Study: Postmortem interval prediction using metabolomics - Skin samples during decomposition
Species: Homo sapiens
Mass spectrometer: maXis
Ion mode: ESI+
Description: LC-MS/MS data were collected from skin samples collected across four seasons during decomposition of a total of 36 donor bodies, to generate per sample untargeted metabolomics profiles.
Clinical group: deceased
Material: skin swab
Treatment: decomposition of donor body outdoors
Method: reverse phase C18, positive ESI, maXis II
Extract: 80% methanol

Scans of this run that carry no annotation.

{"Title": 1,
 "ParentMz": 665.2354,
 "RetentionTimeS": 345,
 "ms2": [[333.2045,8],[337.1017,85],[338.0583,4],[338.1061,17],[351.1191,100],[352.1215,26],[353.1266,6],[663.4312,10]]}

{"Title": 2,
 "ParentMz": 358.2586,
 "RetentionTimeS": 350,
 "ms2": [[84.0444,9],[95.0766,9],[98.1034,11],[102.0579,14],[105.0321,19],[106.0503,9],[130.0509,58],[131.0470,10],[148.0604,100],[154.1231,10],[163.0749,97],[180.1156,10],[207.1416,15],[211.2025,29],[212.1308,11],[220.1288,11],[228.2275,10],[231.1437,9],[248.1091,13],[258.1918,11],[264.2384,9],[267.1770,10],[275.1084,9],[278.2369,12],[323.2611,9],[324.2392,10],[340.2357,15],[356.2819,17]]}

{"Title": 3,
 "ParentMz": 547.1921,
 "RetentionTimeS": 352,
 "ms2": [[173.0574,5],[189.1286,6],[221.1050,5],[233.0754,9],[239.0939,5],[261.1053,7],[262.0800,6],[262.1148,6],[263.0506,4],[277.2061,13],[295.1814,5],[307.2298,6],[319.2219,4],[337.1012,100],[338.1033,10],[363.2227,4],[376.3142,6],[544.4197,6],[545.1627,5],[545.3232,5],[545.3617,10],[545.4468,4]]}

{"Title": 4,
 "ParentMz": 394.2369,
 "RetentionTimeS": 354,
 "ms2": [[107.0548,15],[123.1162,18],[165.1755,13],[166.1270,15],[173.1361,12],[179.1066,17],[180.1386,13],[193.9992,12],[204.1302,18],[211.1629,14],[225.1207,12],[227.2098,18],[247.1256,21],[259.1760,12],[261.1975,14],[269.1336,14],[293.2120,13],[303.2305,20],[307.2784,15],[311.2218,14],[326.1941,12],[333.1550,13],[350.1602,15],[351.1493,21],[376.2939,15],[387.1686,15],[392.2505,45],[394.2373,100]]}

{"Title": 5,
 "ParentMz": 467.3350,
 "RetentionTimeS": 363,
 "ms2": [[95.0835,74],[103.0582,31],[105.0709,27],[109.1016,57],[125.0937,29],[154.0866,31],[155.1116,52],[168.0624,29],[170.1178,26],[173.1215,62],[189.1057,52],[222.1112,25],[230.1131,26],[277.2141,100],[278.2182,30],[291.1948,29],[293.2198,45],[295.2210,74],[296.2306,46],[296.2673,27],[363.2814,26],[381.2702,33],[447.2681,31],[449.3425,27],[450.3059,28],[451.3117,30],[465.3068,63],[465.3623,51]]}

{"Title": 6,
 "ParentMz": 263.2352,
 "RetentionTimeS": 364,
 "ms2": [[91.0479,14],[95.0814,15],[97.0804,18],[99.0733,17],[100.1051,16],[107.0715,16],[119.0833,13],[121.0965,15],[124.1056,15],[127.1106,20],[133.1059,14],[138.0517,14],[149.1049,15],[149.1306,17],[155.1513,20],[157.9230,14],[161.1271,20],[163.1236,18],[176.1351,14],[177.1706,19],[179.1327,13],[179.1490,12],[189.1304,14],[219.1752,13],[245.1896,15],[245.2220,100],[246.2265,17],[261.1116,22]]}

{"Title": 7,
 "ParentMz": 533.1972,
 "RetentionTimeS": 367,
 "ms2": [[105.0339,59],[106.0342,5],[149.0623,11],[160.9884,11],[163.0740,100],[164.0804,14],[193.0821,7],[197.0078,5],[215.0294,6],[240.0894,5],[341.0699,6],[351.1439,17],[352.1448,4],[359.0778,5],[362.1245,99],[363.1169,7],[364.1256,6],[381.0927,12],[399.1066,26],[400.1119,8],[503.0583,9],[503.1367,42],[504.1446,10],[505.1607,6],[521.1501,8],[523.1544,4],[531.2812,4],[531.3577,7]]}

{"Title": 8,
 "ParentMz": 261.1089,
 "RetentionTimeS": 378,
 "ms2": [[91.0596,2],[99.0408,4],[99.0667,3],[118.0756,4],[120.0253,1],[147.1217,2],[149.1215,3],[167.1619,1],[185.1588,3],[187.1564,2],[202.1883,3],[204.1429,3],[217.0735,3],[217.1907,2],[221.1621,3],[241.0677,3],[243.2011,3],[245.2019,2],[259.2069,3],[261.1102,100]]}

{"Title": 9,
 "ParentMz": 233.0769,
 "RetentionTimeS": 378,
 "ms2": [[133.1009,5],[163.0914,5],[171.0912,6],[233.0782,100]]}

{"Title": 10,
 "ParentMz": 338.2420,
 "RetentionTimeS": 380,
 "ms2": [[95.0850,25],[122.0879,17],[123.0785,22],[123.1114,16],[156.1217,22],[163.1443,25],[177.1248,100],[180.1716,16],[181.0858,35],[181.1600,18],[188.0873,18],[207.1015,81],[221.1106,30],[222.0372,18],[238.0466,17],[252.1469,21],[261.2197,19],[262.2159,18],[263.1630,19],[279.2273,18],[296.2585,57],[303.2182,17],[319.2166,31],[319.3178,22],[320.2533,17],[321.2205,27],[321.2867,17],[336.3521,17]]}

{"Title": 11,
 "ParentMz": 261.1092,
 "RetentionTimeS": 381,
 "ms2": [[121.1030,3],[135.1212,2],[147.1057,2],[149.1316,2],[159.1194,3],[162.1390,3],[163.1281,3],[163.1482,2],[173.1300,3],[177.1213,1],[189.1347,3],[197.0972,1],[210.8350,3],[215.1820,3],[225.1543,2],[243.2064,4],[245.0546,4],[245.1684,3],[245.2305,5],[246.2287,2],[250.0047,3],[261.1115,100]]}

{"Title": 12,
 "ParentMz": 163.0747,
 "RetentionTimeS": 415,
 "ms2": [[105.0272,19],[163.0734,100]]}

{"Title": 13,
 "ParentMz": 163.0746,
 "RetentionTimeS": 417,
 "ms2": [[105.0333,48],[163.0724,100]]}

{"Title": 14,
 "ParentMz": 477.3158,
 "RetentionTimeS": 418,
 "ms2": [[141.0162,5],[159.0279,7],[167.0700,9],[169.0104,18],[183.0971,10],[187.0221,37],[195.0954,5],[197.0786,13],[215.0193,26],[243.0854,7],[271.0786,62],[272.0854,10],[283.1773,6],[299.1473,14],[300.1585,5],[317.2045,9],[318.2170,5],[327.1421,5],[335.1660,5],[335.2191,48],[336.2232,10],[345.1585,6],[351.1727,7],[365.1809,7],[401.2064,11],[475.3002,8],[475.3441,6],[477.3155,100]]}

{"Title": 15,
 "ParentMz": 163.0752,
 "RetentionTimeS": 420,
 "ms2": [[105.0347,100],[163.0736,66]]}

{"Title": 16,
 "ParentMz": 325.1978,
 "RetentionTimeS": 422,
 "ms2": [[154.1232,2],[166.1294,2],[173.1259,1],[191.1101,2],[212.1790,2],[217.1936,1],[218.2063,1],[223.2117,2],[224.1600,3],[226.2213,1],[231.1609,1],[233.0631,2],[263.2308,1],[269.1327,1],[271.0617,3],[272.2476,2],[273.1066,2],[279.2356,2],[282.1987,1],[283.0551,3],[285.2654,1],[291.2005,2],[305.2781,2],[306.1613,2],[307.2636,5],[309.2711,2],[323.3045,2],[325.1968,100]]}

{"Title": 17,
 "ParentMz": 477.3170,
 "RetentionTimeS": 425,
 "ms2": [[99.0744,7],[133.0851,19],[137.0601,7],[167.0695,16],[173.1062,7],[182.1892,7],[183.1029,22],[193.1128,9],[195.1009,9],[209.1541,9],[221.1200,10],[224.1230,14],[247.1324,16],[248.1285,7],[249.1455,13],[263.1543,9],[283.1608,9],[285.2291,7],[307.1081,9],[318.2084,12],[335.2144,100],[336.1397,8],[336.2259,17],[337.1955,14],[417.3008,10],[475.2856,12],[475.3444,7],[477.3159,100]]}

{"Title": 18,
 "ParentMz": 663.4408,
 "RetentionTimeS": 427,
 "ms2": [[175.1061,5],[195.0947,16],[225.1061,5],[233.0786,4],[247.0565,6],[247.1292,100],[248.1319,13],[251.1219,10],[267.1184,24],[317.2106,9],[318.2069,9],[319.2194,9],[325.1967,6],[333.1912,6],[335.2085,11],[337.1033,7],[350.2091,5],[351.2079,8],[365.1357,8],[419.2928,6],[451.2638,30],[452.2747,10],[491.3361,10],[492.2510,4],[545.3491,5],[563.3528,7],[661.4150,10],[663.4459,17]]}

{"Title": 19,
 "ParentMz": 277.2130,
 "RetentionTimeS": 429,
 "ms2": [[83.0489,3],[83.0786,6],[93.0666,10],[95.0849,11],[97.0588,3],[109.1003,7],[121.1013,6],[123.1123,4],[133.0973,5],[135.0956,3],[137.1304,3],[141.0677,3],[145.1004,3],[149.1140,4],[161.0827,4],[161.1335,3],[163.1138,6],[179.0815,4],[183.0912,3],[187.1350,3],[193.0869,4],[223.1748,4],[237.1743,3],[241.1723,4],[249.2214,3],[255.2133,5],[259.2111,5],[277.2122,100]]}

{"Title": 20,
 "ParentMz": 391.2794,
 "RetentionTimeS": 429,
 "ms2": [[97.1013,6],[99.0717,6],[100.0779,7],[107.0789,6],[113.1396,5],[125.0950,6],[125.1295,7],[133.0828,6],[149.0984,7],[161.1221,9],[168.0318,6],[189.1069,7],[191.1189,10],[193.1264,6],[195.1229,17],[196.1255,9],[204.1384,10],[213.1676,6],[231.1457,6],[275.1944,7],[281.2170,5],[292.2354,6],[293.2091,16],[326.2897,7],[335.2187,7],[389.2597,16],[389.3255,8],[391.2771,100]]}

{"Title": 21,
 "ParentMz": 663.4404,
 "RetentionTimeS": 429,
 "ms2": [[195.0952,30],[247.1292,100],[248.1297,15],[251.1271,28],[267.1166,20],[279.2315,8],[297.1307,19],[317.2103,21],[318.2193,14],[319.1920,6],[319.2214,13],[333.1969,12],[335.2184,17],[336.2253,6],[337.1049,24],[338.1066,18],[351.2082,18],[365.1323,16],[367.2046,12],[369.2169,6],[491.2382,7],[491.3366,15],[563.3585,13],[564.3403,6],[660.4470,7],[661.3989,23],[661.4304,19],[663.4496,30]]}

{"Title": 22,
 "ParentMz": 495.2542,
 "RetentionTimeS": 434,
 "ms2": [[93.0505,8],[101.0610,6],[125.0902,8],[135.1147,7],[180.1404,7],[182.1562,7],[185.1091,7],[195.0983,6],[207.1413,6],[224.1976,7],[241.1983,7],[243.2344,6],[250.2228,7],[255.2313,6],[259.1924,6],[277.2117,6],[283.1489,9],[383.0695,8],[383.1391,9],[384.1698,6],[392.1643,7],[439.1862,15],[459.3465,6],[479.3170,8],[479.3765,7],[492.3070,7],[493.3247,49],[495.2537,100]]}

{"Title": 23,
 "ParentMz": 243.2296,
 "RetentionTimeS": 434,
 "ms2": [[173.1508,86],[187.1096,100],[189.1049,40],[197.1470,29]]}

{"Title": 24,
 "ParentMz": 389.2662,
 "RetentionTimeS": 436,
 "ms2": [[95.0830,10],[107.0839,10],[117.0680,6],[125.0848,6],[133.0720,8],[163.1467,6],[165.0910,8],[169.0487,5],[169.1207,5],[175.1041,5],[180.0892,4],[189.1196,18],[194.1925,20],[195.0940,6],[211.0423,5],[229.1469,8],[245.2218,5],[249.0255,5],[267.1897,9],[274.2000,5],[297.1276,6],[297.1922,6],[301.2184,7],[324.3379,6],[371.2766,3],[387.1470,5],[387.2101,8],[389.2671,100]]}

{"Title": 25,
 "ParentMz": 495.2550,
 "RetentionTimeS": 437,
 "ms2": [[87.0342,1],[99.0800,1],[123.1149,1],[139.1114,2],[169.1228,1],[171.1051,1],[189.1066,1],[199.1073,1],[212.1667,1],[214.1266,1],[259.2051,1],[279.2254,2],[291.2271,1],[295.2249,2],[333.2830,1],[371.2191,1],[371.3147,1],[377.2727,1],[439.1916,11],[440.1844,3],[477.3549,1],[479.3561,1],[479.4001,2],[480.3827,1],[492.3545,2],[492.4360,2],[493.3067,4],[495.2572,100]]}

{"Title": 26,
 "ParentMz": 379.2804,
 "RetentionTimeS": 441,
 "ms2": [[87.0456,19],[95.0474,18],[101.0660,19],[121.0642,17],[154.1077,13],[169.1115,17],[176.8744,21],[188.9966,17],[193.1537,26],[208.1139,12],[209.0838,20],[221.0601,20],[236.2084,18],[275.1831,12],[277.1389,12],[279.1887,15],[332.1652,15],[338.1958,13],[359.2996,12],[361.1869,22],[362.2506,17],[363.3059,16],[376.1704,12],[377.1934,26],[377.2408,22],[377.2792,32],[377.3073,38],[379.2769,100]]}

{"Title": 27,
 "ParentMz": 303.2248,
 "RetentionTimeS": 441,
 "ms2": [[97.1013,7],[101.0002,2],[109.0504,5],[145.0839,13],[148.0409,6],[169.1272,6],[201.1250,5],[201.1401,7],[202.1553,7],[213.1705,4],[233.2309,6],[237.0625,4],[301.1310,5],[301.2172,5],[303.2255,100]]}

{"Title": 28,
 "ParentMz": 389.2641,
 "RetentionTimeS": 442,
 "ms2": [[95.0725,3],[97.0619,4],[130.0548,3],[133.0758,8],[135.0824,3],[157.1040,4],[173.0690,4],[177.1094,9],[187.1248,3],[195.0783,5],[195.1168,11],[210.1952,3],[213.1748,5],[217.2006,4],[225.1011,4],[253.1788,3],[285.2928,5],[289.2821,5],[290.2167,3],[313.8257,3],[343.2098,4],[343.2623,4],[344.2277,4],[348.1972,5],[372.2254,4],[387.2566,5],[387.2817,6],[389.2699,100]]}

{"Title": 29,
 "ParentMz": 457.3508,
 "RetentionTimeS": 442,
 "ms2": [[95.0764,9],[103.0538,10],[105.0352,7],[121.0949,10],[139.1084,10],[165.0584,7],[167.1102,8],[181.0788,13],[189.1736,11],[194.1052,8],[201.1531,9],[205.1861,9],[207.1693,7],[221.1752,9],[229.0979,7],[229.1652,8],[240.1317,8],[250.1917,7],[253.0545,7],[263.2310,7],[301.1639,9],[315.2268,9],[347.1587,7],[361.1564,11],[418.3070,10],[454.4134,8],[455.3062,12],[457.3475,100]]}

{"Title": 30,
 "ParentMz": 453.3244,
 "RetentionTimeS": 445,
 "ms2": [[96.0483,15],[98.0628,15],[119.0814,18],[143.0709,13],[149.0506,18],[150.0616,15],[156.1033,16],[159.1019,14],[161.1218,14],[210.1788,15],[229.1976,16],[235.2297,15],[265.2455,14],[289.1765,23],[295.1898,15],[311.2207,13],[321.2865,15],[389.3469,15],[417.3001,21],[417.3387,16],[435.2939,16],[435.3656,16],[436.3114,13],[437.3163,13],[451.1919,16],[451.2718,100],[451.3337,18],[453.3191,52]]}
